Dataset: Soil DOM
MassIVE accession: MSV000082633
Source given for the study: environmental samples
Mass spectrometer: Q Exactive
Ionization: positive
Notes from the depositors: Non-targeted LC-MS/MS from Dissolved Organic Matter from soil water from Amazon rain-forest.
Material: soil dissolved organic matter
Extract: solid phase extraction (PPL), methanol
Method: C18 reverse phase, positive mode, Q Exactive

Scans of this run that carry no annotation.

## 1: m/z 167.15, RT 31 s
84.9595 : 100
102.9699 : 27
120.9804 : 16
143.9963 : 8
167.1537 : 33

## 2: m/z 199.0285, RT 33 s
78.9970 : 5
97.0073 : 19
106.9916 : 46
116.9615 : 6
125.0021 : 100
129.9785 : 4
134.9720 : 8
158.0023 : 50
176.0128 : 30

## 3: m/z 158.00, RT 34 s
78.9968 : 13
88.9520 : 5
97.0072 : 45
106.9915 : 60
111.9678 : 15
116.9613 : 4
125.0019 : 100
129.9783 : 6
134.9718 : 4

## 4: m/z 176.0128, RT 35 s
78.9969 : 5
97.0073 : 26
106.9915 : 42
125.0020 : 100
148.0178 : 4
158.0023 : 25
176.0127 : 15

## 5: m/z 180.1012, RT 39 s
80.0494 : 1
94.0647 : 1
108.0802 : 1
120.0803 : 2
121.0881 : 3
122.0595 : 1
122.0958 : 1
123.0992 : 1
124.0388 : 1
124.0752 : 1
134.0596 : 1
134.0958 : 5
135.1038 : 1
136.0751 : 1
138.0544 : 1
148.0750 : 7
152.0701 : 1
152.1062 : 1
162.0546 : 1
162.0907 : 18
162.1269 : 2
180.1009 : 100

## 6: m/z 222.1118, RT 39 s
84.0442 : 1
101.0594 : 1
122.0594 : 1
126.0544 : 2
136.0750 : 1
138.0544 : 4
144.0650 : 1
150.0907 : 1
160.1110 : 1
162.0906 : 3
163.0383 : 2
163.0747 : 3
164.0697 : 1
176.0693 : 1
176.1057 : 2
178.0853 : 2
178.1217 : 2
190.0843 : 1
204.0625 : 2
204.1009 : 7
204.1366 : 1
222.1116 : 100

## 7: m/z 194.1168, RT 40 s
94.0647 : 1
101.0594 : 1
107.0486 : 2
108.0804 : 1
121.0881 : 2
124.0500 : 1
134.0597 : 1
134.0958 : 2
135.0435 : 18
135.1035 : 1
136.0752 : 1
138.0544 : 2
148.0752 : 2
148.1114 : 3
150.0910 : 1
152.0700 : 1
162.0540 : 1
162.0907 : 4
166.0855 : 1
176.0694 : 4
176.1059 : 8
194.1177 : 100

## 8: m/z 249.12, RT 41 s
126.0908 : 1
127.9790 : 2
128.9501 : 1
134.8520 : 1
175.8784 : 2
187.0859 : 1
189.1015 : 2
190.0859 : 2
193.8891 : 6
203.0805 : 1
203.1174 : 4
204.1012 : 2
205.0942 : 1
205.1303 : 2
216.0883 : 1
217.0601 : 1
217.0971 : 2
231.0772 : 5
231.1120 : 25
231.1323 : 1
232.0959 : 2
249.1228 : 100

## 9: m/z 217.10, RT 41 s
113.9633 : 3
128.9502 : 7
134.8522 : 29
146.9607 : 5
152.8626 : 3
152.9382 : 10
175.1071 : 3
175.8787 : 18
193.8892 : 85
211.8996 : 10
217.1039 : 100

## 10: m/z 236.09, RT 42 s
75.0440 : 4
84.0442 : 6
85.0281 : 3
87.0438 : 8
96.0441 : 2
98.0597 : 3
126.0545 : 14
131.0698 : 5
138.0544 : 16
140.0699 : 2
144.0650 : 6
144.1015 : 3
159.0646 : 13
168.0652 : 5
176.0698 : 3
186.0758 : 4
190.0849 : 6
192.1001 : 3
204.0867 : 2
218.0803 : 7
218.1003 : 3
236.0908 : 100

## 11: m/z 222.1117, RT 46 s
84.0443 : 5
96.0442 : 3
97.0283 : 2
98.0598 : 5
119.0488 : 3
126.0545 : 12
135.0439 : 2
138.0544 : 20
144.0650 : 12
162.0913 : 3
163.0384 : 1
168.0649 : 6
176.0695 : 4
178.0854 : 4
178.1216 : 5
180.9009 : 3
186.0754 : 8
198.8850 : 3
204.0653 : 7
204.0856 : 4
204.1022 : 5
222.1115 : 100

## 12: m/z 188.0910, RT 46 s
82.0650 : 10
83.0490 : 25
84.0442 : 60
85.0282 : 15
86.0597 : 16
90.9473 : 6
98.0596 : 9
100.0753 : 8
110.0597 : 20
111.0436 : 63
113.9631 : 13
114.0546 : 18
126.0545 : 64
128.0701 : 100
129.0539 : 8
131.9736 : 6
142.0858 : 8
146.0806 : 11
152.0701 : 11
170.0804 : 43
170.1172 : 7
188.0906 : 31

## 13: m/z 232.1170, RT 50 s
84.0442 : 85
98.0597 : 64
110.0595 : 29
111.0436 : 54
112.0749 : 38
126.0544 : 100
128.0700 : 49
137.0591 : 29
138.0544 : 33
140.0698 : 75
152.0702 : 28
154.0855 : 52
158.0803 : 36
172.0962 : 87
182.0800 : 37
188.0695 : 47
197.0794 : 27
204.0645 : 40
208.9539 : 62
214.0483 : 26
214.1051 : 53
232.1159 : 100

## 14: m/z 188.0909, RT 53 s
82.0650 : 13
83.0490 : 25
84.0442 : 65
85.0282 : 14
86.0598 : 16
96.0441 : 11
100.0752 : 12
110.0597 : 28
111.0436 : 63
114.0546 : 42
126.0545 : 66
128.0701 : 100
128.1066 : 13
129.0543 : 11
142.0860 : 15
142.1222 : 10
146.0807 : 18
152.0699 : 10
156.0650 : 11
170.0805 : 33
170.1162 : 10
188.0902 : 48

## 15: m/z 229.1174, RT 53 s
82.0649 : 4
84.0442 : 6
96.0442 : 4
98.0597 : 5
100.0752 : 6
110.0596 : 12
111.0436 : 9
125.0701 : 6
126.0546 : 8
128.0702 : 12
138.0544 : 6
140.0695 : 3
141.1015 : 5
151.0857 : 5
152.0700 : 7
169.0961 : 14
169.1329 : 11
170.0806 : 11
183.1115 : 4
211.1067 : 18
211.1429 : 10
229.1172 : 100

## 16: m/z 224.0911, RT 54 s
87.0436 : 2
93.0695 : 5
97.0280 : 4
113.9633 : 3
119.0485 : 2
121.0642 : 4
138.0544 : 3
141.9585 : 4
152.0699 : 4
159.9686 : 5
160.0753 : 3
164.0695 : 6
165.0538 : 8
178.0852 : 12
180.1002 : 3
182.9018 : 6
192.0644 : 6
196.0957 : 2
206.0442 : 4
206.0801 : 29
206.1151 : 5
224.0907 : 100

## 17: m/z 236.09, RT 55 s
84.0442 : 8
97.0280 : 2
98.0598 : 3
99.0440 : 3
111.0436 : 3
126.0545 : 17
138.0544 : 9
140.0701 : 3
141.0538 : 2
144.0646 : 4
158.0808 : 3
159.0646 : 14
168.0646 : 4
176.0693 : 2
176.0917 : 2
186.0750 : 4
190.0849 : 6
192.1010 : 4
204.0853 : 4
218.0800 : 6
218.1001 : 4
236.0903 : 100

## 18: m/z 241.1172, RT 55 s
84.0442 : 2
98.0596 : 2
110.0597 : 2
128.0700 : 3
135.0434 : 2
149.0594 : 2
152.0699 : 2
164.0700 : 14
177.0541 : 3
177.1016 : 2
179.0809 : 2
181.0959 : 7
193.0604 : 2
195.0771 : 2
195.1117 : 7
196.0961 : 2
197.0374 : 2
199.1067 : 2
205.0975 : 2
223.0715 : 4
223.1071 : 11
241.1179 : 100

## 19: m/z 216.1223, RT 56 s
84.0442 : 6
96.0805 : 12
97.0643 : 7
98.0597 : 13
100.0753 : 15
112.0745 : 5
114.0543 : 6
124.0752 : 13
128.0701 : 13
138.0540 : 6
139.0751 : 11
140.0694 : 6
142.0857 : 23
156.0650 : 10
156.1014 : 79
170.0806 : 7
170.1172 : 8
184.0949 : 6
198.0735 : 7
198.1100 : 15
198.1469 : 9
216.1209 : 100

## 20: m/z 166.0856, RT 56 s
120.0804 : 7
121.0882 : 2
122.0961 : 1
124.0756 : 1
138.0544 : 3
138.0908 : 8
142.9664 : 1
143.0019 : 1
148.0390 : 2
148.0751 : 27
166.0855 : 100

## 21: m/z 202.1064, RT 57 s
83.0489 : 16
84.0443 : 20
98.0597 : 37
110.0597 : 21
111.0437 : 27
112.0753 : 25
114.0544 : 26
124.0754 : 20
125.0592 : 19
126.0548 : 19
128.0702 : 55
140.0701 : 29
142.0495 : 20
142.0857 : 100
142.1222 : 18
156.1014 : 20
156.1376 : 16
166.1224 : 16
170.0805 : 20
184.0954 : 32
184.1322 : 31
202.1061 : 83

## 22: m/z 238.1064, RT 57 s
87.0440 : 2
97.0284 : 2
101.0595 : 4
119.0489 : 2
138.0544 : 5
148.0756 : 2
152.0701 : 4
164.0708 : 2
166.0863 : 2
178.0497 : 2
178.0844 : 4
179.0687 : 5
182.0449 : 2
192.0641 : 3
192.1006 : 6
194.0798 : 3
202.0861 : 2
206.0799 : 5
220.0613 : 5
220.0960 : 15
220.1337 : 3
238.1077 : 100

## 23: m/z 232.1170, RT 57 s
84.0442 : 38
95.0488 : 21
98.0597 : 47
111.0435 : 22
112.0754 : 28
125.0589 : 17
126.0544 : 33
128.0702 : 19
138.0543 : 19
140.0702 : 62
154.0856 : 30
155.0703 : 18
158.0803 : 17
172.0962 : 57
182.0804 : 32
188.0697 : 46
190.1068 : 19
200.0906 : 18
209.0044 : 30
214.0491 : 20
214.1047 : 35
232.1166 : 100

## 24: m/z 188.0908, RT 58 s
82.0649 : 5
83.0490 : 8
84.0442 : 100
85.0281 : 10
86.0598 : 13
87.0438 : 5
98.0596 : 7
100.0752 : 9
110.0597 : 13
111.0436 : 20
114.0545 : 11
126.0545 : 97
128.0701 : 50
129.0542 : 5
142.0858 : 11
142.1219 : 6
146.0808 : 12
152.0698 : 7
152.1064 : 7
170.0805 : 23
170.1170 : 7
188.0901 : 28

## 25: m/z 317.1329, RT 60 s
83.0489 : 12
84.0442 : 29
86.0599 : 28
87.0438 : 11
98.0597 : 12
100.1117 : 29
104.0702 : 84
110.0596 : 25
111.0434 : 24
124.0387 : 76
128.0701 : 30
142.0493 : 25
146.0806 : 41
151.0387 : 20
154.0494 : 100
155.0336 : 12
172.0597 : 19
231.0966 : 28
258.0957 : 20
282.0956 : 12
299.0708 : 11
299.1224 : 32

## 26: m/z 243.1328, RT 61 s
95.0486 : 3
98.0595 : 3
100.1115 : 3
124.0749 : 4
125.0599 : 5
125.0697 : 5
137.0588 : 4
151.0373 : 3
152.0698 : 3
154.0852 : 3
166.0851 : 4
183.0633 : 3
183.1115 : 6
184.0957 : 6
197.0426 : 4
197.1276 : 3
207.0638 : 3
211.1065 : 3
225.0367 : 3
225.1223 : 14
226.0692 : 3
243.1326 : 100

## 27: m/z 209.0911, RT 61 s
84.9594 : 4
87.0438 : 4
103.0385 : 5
121.0751 : 3
122.0592 : 2
149.0701 : 3
150.0546 : 4
163.0377 : 2
163.0494 : 2
163.0856 : 6
164.0702 : 5
165.0650 : 2
165.1012 : 5
167.0818 : 4
177.0649 : 3
181.0608 : 5
181.0962 : 11
191.0809 : 26
191.1170 : 2
192.0276 : 2
192.0636 : 4
209.0910 : 100

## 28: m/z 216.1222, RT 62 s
96.0803 : 25
97.0645 : 18
98.0598 : 17
100.0753 : 23
110.0593 : 13
112.0751 : 16
114.0907 : 16
124.0752 : 19
125.0589 : 14
128.0701 : 38
138.0907 : 16
139.0749 : 21
142.0858 : 51
156.0652 : 22
156.1014 : 56
170.0804 : 19
170.1164 : 27
184.0958 : 13
198.0751 : 23
198.1089 : 20
198.1486 : 28
216.1220 : 100

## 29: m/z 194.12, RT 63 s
107.0487 : 2
124.0501 : 1
134.0595 : 1
135.0434 : 39
138.0551 : 1
141.9698 : 1
148.0750 : 5
148.1116 : 2
150.0908 : 2
152.0699 : 2
153.0157 : 2
166.0495 : 1
166.0856 : 2
170.9724 : 2
171.0256 : 6
173.0051 : 2
176.0693 : 10
176.0816 : 1
176.1066 : 2
194.1169 : 100

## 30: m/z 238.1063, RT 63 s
91.0538 : 5
101.0593 : 3
107.0849 : 3
110.0596 : 2
119.0488 : 12
137.0706 : 2
138.0550 : 5
152.0703 : 3
166.0856 : 3
176.0699 : 3
178.0492 : 2
178.0848 : 6
179.0693 : 27
192.0637 : 4
192.1009 : 7
194.0799 : 2
206.0440 : 3
206.0799 : 6
220.0603 : 8
220.0955 : 18
220.1294 : 4
238.1066 : 100

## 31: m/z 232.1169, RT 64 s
84.0443 : 53
95.0488 : 24
98.0596 : 76
110.0595 : 26
111.0435 : 34
112.0752 : 58
126.0544 : 56
128.0701 : 31
138.0542 : 46
140.0699 : 74
154.0855 : 46
155.0695 : 23
158.0800 : 33
168.0648 : 24
170.0808 : 23
172.0963 : 97
182.0798 : 41
188.0701 : 27
208.9541 : 51
214.0497 : 23
214.1062 : 46
232.1159 : 100

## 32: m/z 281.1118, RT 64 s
123.0788 : 5
138.0545 : 2
147.0430 : 1
161.0592 : 2
163.0387 : 1
175.0377 : 1
179.0809 : 2
217.0500 : 4
217.0960 : 4
221.0918 : 2
235.0572 : 2
235.1076 : 2
236.0908 : 2
237.1236 : 2
245.0907 : 5
245.1276 : 2
249.0862 : 5
263.0632 : 5
263.1015 : 27
263.1376 : 7
264.0854 : 2
281.1132 : 100

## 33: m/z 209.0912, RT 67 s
84.9594 : 5
87.0438 : 7
89.0592 : 3
103.0387 : 5
121.0641 : 2
149.0584 : 3
149.0701 : 2
150.0541 : 1
163.0376 : 4
163.0495 : 3
163.0737 : 2
163.0839 : 5
164.0701 : 6
165.1014 : 5
167.0806 : 2
177.0649 : 3
181.0599 : 4
181.0964 : 5
191.0807 : 32
191.1165 : 3
192.0642 : 4
209.0909 : 100

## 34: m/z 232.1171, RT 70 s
84.0443 : 46
95.0488 : 35
98.0598 : 77
110.0594 : 32
111.0436 : 55
112.0751 : 36
113.0589 : 33
126.0545 : 41
128.0699 : 37
138.0544 : 65
140.0701 : 86
154.0854 : 33
158.0803 : 34
172.0960 : 76
182.0800 : 26
188.0695 : 45
190.1065 : 30
197.0794 : 34
208.9541 : 46
214.1060 : 42
215.0898 : 31
232.1154 : 100

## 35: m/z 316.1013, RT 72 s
100.1118 : 73
121.0646 : 11
135.0435 : 12
161.0593 : 13
165.0541 : 13
179.0691 : 16
189.0913 : 11
193.0481 : 14
207.0648 : 27
217.0489 : 13
221.0438 : 16
235.0586 : 52
239.0537 : 24
253.0690 : 49
263.0539 : 28
263.0907 : 14
271.1269 : 11
281.0337 : 13
281.0642 : 100
281.1006 : 49
299.0752 : 77
299.1129 : 28

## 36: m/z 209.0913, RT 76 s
84.9595 : 8
87.0435 : 8
103.0387 : 9
121.0641 : 2
135.0435 : 2
135.0800 : 3
143.9965 : 2
149.0591 : 5
149.0705 : 5
163.0381 : 5
163.0742 : 2
163.0861 : 7
164.0699 : 8
165.0655 : 5
165.1017 : 5
167.0811 : 6
177.0654 : 7
181.0970 : 10
191.0445 : 2
191.0807 : 37
192.0646 : 6
209.0914 : 100

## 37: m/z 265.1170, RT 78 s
84.0443 : 2
100.1121 : 1
111.0441 : 2
126.0545 : 5
128.0699 : 2
143.0335 : 2
170.0812 : 4
179.0807 : 2
188.0915 : 6
191.0323 : 1
191.0689 : 2
201.1019 : 1
202.1052 : 1
219.0291 : 1
219.1117 : 6
220.1155 : 2
229.0961 : 4
237.0854 : 1
237.1218 : 1
247.0708 : 2
247.1069 : 24
265.1179 : 100

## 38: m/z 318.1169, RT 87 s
149.0595 : 11
161.0592 : 10
167.0697 : 11
177.0540 : 26
191.0697 : 11
195.0646 : 12
205.0488 : 14
209.0807 : 11
219.0650 : 39
223.0590 : 25
237.0751 : 45
237.1126 : 10
255.0487 : 12
255.0859 : 36
265.0692 : 48
265.1064 : 12
269.0657 : 10
283.0439 : 29
283.0801 : 100
283.1164 : 26
301.0561 : 21
301.0904 : 47

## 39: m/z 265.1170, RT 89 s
126.0542 : 3
147.0793 : 1
159.0795 : 1
170.0804 : 4
179.0802 : 1
188.0918 : 6
191.1172 : 2
201.1012 : 2
203.1179 : 2
205.0966 : 4
219.0626 : 1
219.1126 : 8
221.1281 : 1
229.0963 : 9
233.0916 : 1
247.0692 : 4
247.1069 : 26
247.1351 : 1
247.1431 : 1
248.0552 : 1
248.0894 : 2
265.1179 : 100

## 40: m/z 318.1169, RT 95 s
149.0598 : 11
153.0540 : 14
177.0544 : 14
177.0907 : 13
181.0487 : 12
191.0695 : 26
195.0646 : 36
205.0492 : 30
209.0791 : 14
219.0643 : 36
223.0594 : 29
237.0747 : 53
241.0698 : 12
247.0570 : 19
255.0490 : 13
255.0847 : 40
265.0688 : 45
283.0432 : 29
283.0796 : 100
283.1150 : 25
301.0545 : 11
301.0900 : 65

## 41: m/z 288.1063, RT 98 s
125.0593 : 12
128.0702 : 11
149.0600 : 10
165.0539 : 31
179.0695 : 31
193.0492 : 27
200.0906 : 13
207.0637 : 48
207.1003 : 11
209.0806 : 10
210.0753 : 12
211.0595 : 26
225.0747 : 52
235.0601 : 36
235.0957 : 32
253.0700 : 95
253.1058 : 50
256.0786 : 14
270.0724 : 9
271.0480 : 9
271.0801 : 100
271.1108 : 14

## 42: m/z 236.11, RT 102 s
159.0647 : 100
176.0698 : 5
190.0844 : 12
204.0651 : 8
218.0804 : 22
218.1164 : 10

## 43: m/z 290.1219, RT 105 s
95.0490 : 9
99.0440 : 19
138.0544 : 19
149.0589 : 19
153.0543 : 10
163.0737 : 10
167.0696 : 23
181.0494 : 9
191.0692 : 26
195.0642 : 24
209.0807 : 47
213.0756 : 9
227.0541 : 26
227.0908 : 19
237.0756 : 49
248.8991 : 12
255.0497 : 34
255.0852 : 100
266.9109 : 12
272.0546 : 10
273.0590 : 30
273.0956 : 59

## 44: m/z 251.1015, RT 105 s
121.0649 : 2
146.0595 : 5
163.0385 : 2
163.0746 : 2
177.0529 : 2
177.0894 : 1
187.0862 : 2
189.1015 : 2
191.0811 : 5
205.0486 : 5
205.0979 : 8
206.0805 : 2
207.1125 : 4
215.0816 : 9
219.0762 : 5
219.1125 : 2
232.9269 : 2
233.0417 : 2
233.0576 : 1
233.0918 : 34
233.1268 : 7
251.1018 : 100

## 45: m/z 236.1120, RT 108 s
159.0647 : 100
176.0702 : 8
190.0857 : 11
192.1008 : 4
204.0652 : 7
208.0958 : 6
218.0800 : 27
218.1169 : 11

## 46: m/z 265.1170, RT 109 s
161.0585 : 1
179.0816 : 2
191.0678 : 1
201.1025 : 3
203.1173 : 3
205.0487 : 1
205.0968 : 1
215.0808 : 1
219.0287 : 2
219.0618 : 2
219.1123 : 4
221.0553 : 2
221.0918 : 1
221.1282 : 2
229.0969 : 8
233.0926 : 2
247.0346 : 2
247.0727 : 7
247.1067 : 29
247.1432 : 2
248.0899 : 2
265.1176 : 100

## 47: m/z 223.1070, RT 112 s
120.0804 : 3
135.0802 : 2
149.0594 : 4
161.0711 : 2
163.0385 : 4
163.0750 : 4
163.0865 : 4
164.0695 : 2
177.0543 : 6
177.0900 : 5
177.1027 : 10
178.0488 : 2
178.0857 : 7
179.1172 : 2
191.0808 : 5
195.0764 : 2
205.0455 : 2
205.0658 : 2
205.0970 : 52
206.0447 : 2
206.0811 : 4
223.1077 : 100

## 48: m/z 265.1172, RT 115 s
105.0697 : 1
179.0808 : 3
201.1018 : 3
203.0809 : 1
203.1174 : 3
205.0473 : 1
205.0975 : 1
219.0284 : 1
219.0628 : 1
219.1123 : 5
219.1485 : 1
220.0598 : 1
220.0957 : 1
221.1279 : 3
229.0964 : 16
233.0926 : 3
237.1239 : 1
247.0679 : 5
247.1073 : 31
247.1430 : 3
248.0920 : 1
265.1176 : 100

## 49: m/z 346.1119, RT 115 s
137.0591 : 12
161.0588 : 20
177.0542 : 12
179.0699 : 11
205.0484 : 25
223.0598 : 30
233.0439 : 19
247.0593 : 28
251.0544 : 34
265.0696 : 65
265.1054 : 28
275.0885 : 12
279.0496 : 12
283.0797 : 40
293.0641 : 48
293.1008 : 44
297.0597 : 22
311.0391 : 17
311.0748 : 100
311.1101 : 46
329.0847 : 64
329.1225 : 22

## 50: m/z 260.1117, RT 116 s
84.0441 : 13
109.0643 : 27
123.0800 : 13
126.0543 : 33
135.0793 : 19
137.0590 : 24
151.0748 : 20
165.0542 : 24
168.0647 : 44
179.0698 : 51
182.0807 : 29
197.0789 : 48
207.0642 : 24
207.1007 : 25
216.1008 : 13
225.0750 : 82
225.1113 : 26
228.0862 : 20
242.0440 : 13
242.0808 : 50
242.1014 : 24
243.0855 : 100

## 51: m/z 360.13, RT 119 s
175.0749 : 12
191.0696 : 11
205.0496 : 21
219.0648 : 23
233.0807 : 24
237.0754 : 21
261.0742 : 35
265.0698 : 30
279.0493 : 28
279.0852 : 48
283.0799 : 11
289.0700 : 11
297.0591 : 26
297.0966 : 39
307.0434 : 29
307.0800 : 62
307.1154 : 18
325.0534 : 42
325.0908 : 100
325.1259 : 15
343.0649 : 17
343.1021 : 43

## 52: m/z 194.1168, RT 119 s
107.0487 : 4
124.0387 : 1
134.0594 : 1
134.0958 : 1
135.0435 : 30
138.0542 : 1
148.0750 : 3
148.1117 : 4
149.0589 : 1
162.0538 : 2
162.0909 : 1
166.0852 : 2
176.0700 : 9
176.1059 : 5
194.1168 : 100

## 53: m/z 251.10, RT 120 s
138.0546 : 3
146.0595 : 10
149.0592 : 2
163.0384 : 1
163.0744 : 2
191.0673 : 2
191.0829 : 5
205.0474 : 2
205.0980 : 9
205.1330 : 2
206.0809 : 3
207.0400 : 2
207.1133 : 1
215.0818 : 9
219.0761 : 8
219.1127 : 1
233.0406 : 1
233.0574 : 2
233.0920 : 37
233.1277 : 13
234.0753 : 3
251.1018 : 100

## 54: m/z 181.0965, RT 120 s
111.9679 : 6
129.9785 : 2
135.0799 : 3
135.0910 : 12
139.9625 : 2
153.0658 : 5
153.1017 : 69
157.9732 : 3
163.0860 : 9
181.0964 : 100

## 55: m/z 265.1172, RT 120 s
149.0598 : 1
159.0798 : 1
177.0537 : 1
191.0696 : 3
201.1013 : 3
203.1171 : 4
205.0482 : 1
205.0968 : 1
219.0653 : 3
219.1134 : 6
219.1485 : 2
220.0584 : 1
221.0552 : 1
221.1283 : 4
229.0967 : 15
233.0920 : 4
247.0733 : 6
247.1073 : 34
247.1431 : 5
248.0531 : 1
248.0910 : 1
265.1177 : 100

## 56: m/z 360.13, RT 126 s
191.0690 : 25
219.0643 : 23
233.0804 : 11
247.0589 : 10
251.0545 : 9
261.0746 : 18
261.1114 : 10
265.0700 : 26
279.0496 : 18
279.0851 : 45
289.0693 : 11
293.0644 : 10
297.0956 : 31
307.0428 : 18
307.0798 : 47
307.1145 : 15
311.0389 : 10
325.0529 : 32
325.0899 : 100
325.1268 : 31
343.0650 : 21
343.1008 : 53

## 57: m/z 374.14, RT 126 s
231.0652 : 13
233.0792 : 26
247.0960 : 13
261.0382 : 21
275.0553 : 12
275.0891 : 21
279.0488 : 28
279.0811 : 15
293.0652 : 30
293.1003 : 31
307.0433 : 13
307.0792 : 12
311.0737 : 28
311.1101 : 21
321.0622 : 39
321.0965 : 42
321.1314 : 16
325.0532 : 12
339.0697 : 100
339.1075 : 56
357.0802 : 27
357.1182 : 22

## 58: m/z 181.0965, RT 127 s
93.0695 : 2
111.9680 : 7
121.0643 : 2
129.9783 : 4
135.0798 : 4
135.0910 : 12
136.0752 : 2
139.0749 : 2
153.0538 : 2
153.0653 : 8
153.1016 : 59
154.0495 : 3
157.9731 : 2
163.0741 : 3
163.0860 : 14
181.0964 : 100

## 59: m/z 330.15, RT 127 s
189.0538 : 26
191.0694 : 19
193.0489 : 21
203.0695 : 28
207.0635 : 41
217.0490 : 20
221.0802 : 27
231.0645 : 21
231.0999 : 22
235.0590 : 36
249.0749 : 44
249.1113 : 20
267.0855 : 62
277.0700 : 56
277.1060 : 42
281.0637 : 24
295.0441 : 22
295.0800 : 100
295.1162 : 48
313.0552 : 15
313.0900 : 79
313.1275 : 21

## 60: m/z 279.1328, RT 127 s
146.0595 : 2
147.0798 : 1
149.0224 : 7
159.0796 : 1
187.0743 : 1
215.0687 : 2
215.1198 : 2
217.1323 : 2
219.0631 : 2
219.1128 : 1
233.0429 : 2
233.0787 : 1
233.1277 : 10
235.1428 : 2
243.1113 : 6
247.1068 : 5
251.1374 : 1
261.0483 : 2
261.0858 : 9
261.1221 : 30
262.0683 : 2
279.1332 : 100

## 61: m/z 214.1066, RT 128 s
95.0488 : 35
96.0802 : 23
98.0596 : 72
99.0435 : 32
101.0593 : 16
112.0754 : 19
122.0233 : 13
128.1062 : 36
136.0752 : 18
140.0696 : 24
141.0001 : 23
154.0486 : 17
154.0856 : 63
168.0648 : 13
168.1009 : 17
172.0963 : 15
182.0799 : 36
196.0599 : 13
196.0961 : 33
196.1314 : 18
197.0801 : 24
214.1067 : 100

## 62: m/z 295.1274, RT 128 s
152.0698 : 5
161.0592 : 5
175.0739 : 2
189.0536 : 6
203.0692 : 5
217.0983 : 8
231.0644 : 6
231.1122 : 5
233.0927 : 2
235.0598 : 5
245.0911 : 3
249.1219 : 5
259.0222 : 5
259.0635 : 2
259.1064 : 6
263.0631 : 5
263.1018 : 12
277.0348 : 4
277.0723 : 9
277.1165 : 39
277.1523 : 3
295.1274 : 100

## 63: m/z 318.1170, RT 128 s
153.0537 : 18
163.0746 : 16
167.0699 : 21
177.0539 : 24
191.0699 : 25
193.0847 : 17
195.0640 : 26
205.0487 : 22
209.0798 : 17
219.0650 : 26
223.0589 : 38
237.0746 : 42
241.0691 : 16
247.0955 : 18
251.0539 : 26
255.0860 : 49
265.0696 : 41
265.1056 : 34
269.0639 : 23
283.0795 : 100
283.1154 : 40
301.0895 : 47
